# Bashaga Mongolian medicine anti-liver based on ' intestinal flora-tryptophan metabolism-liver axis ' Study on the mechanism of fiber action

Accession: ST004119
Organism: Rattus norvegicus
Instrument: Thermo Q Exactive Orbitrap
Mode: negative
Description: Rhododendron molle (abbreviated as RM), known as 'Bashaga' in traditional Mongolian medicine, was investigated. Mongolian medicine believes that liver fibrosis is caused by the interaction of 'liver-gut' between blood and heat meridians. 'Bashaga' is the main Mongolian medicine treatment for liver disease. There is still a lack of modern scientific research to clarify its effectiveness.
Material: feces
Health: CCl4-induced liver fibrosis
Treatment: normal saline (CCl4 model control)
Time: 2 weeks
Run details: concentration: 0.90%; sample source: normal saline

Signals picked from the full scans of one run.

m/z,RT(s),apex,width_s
636.3490,539,5.7e4,9
481.2573,539,5.6e4,19
441.2318,539,5.5e4,11
275.9059,539,4.9e4,83
477.3580,539,4.3e4,28
476.1191,539,4.0e4,9
262.8584,539,4.0e4,24
966.5743,539,2.6e4,13
148.9380,539,2.3e4,13
521.3329,542,3.6e5,11
257.2121,542,1.5e5,9
413.2680,542,8.0e4,9
390.1611,542,7.5e4,9
506.3248,542,7.2e4,9
324.8462,542,6.8e4,24
392.1580,542,5.8e4,9
222.8406,542,4.0e4,13
511.2729,542,4.0e4,9
535.4004,542,3.8e4,28
246.8637,542,3.6e4,42
297.8272,542,3.3e4,13
428.1344,542,3.1e4,8
482.7894,542,3.0e4,49
249.8488,542,2.9e4,13
353.8489,542,2.9e4,15
219.8622,542,1.8e4,9
156.8648,542,1.7e4,17
439.2466,544,2.8e5,15
473.3271,544,1.8e5,8
215.8679,544,1.7e5,15
118.9256,544,1.5e5,8
125.8720,544,1.5e5,17
217.8650,544,1.1e5,17
401.2698,544,9.5e4,8
127.8691,544,9.0e4,24
507.3691,544,8.8e4,41
599.3949,544,5.2e4,8
489.3220,544,3.5e4,8
160.9345,544,3.3e4,62
229.8739,544,3.2e4,13
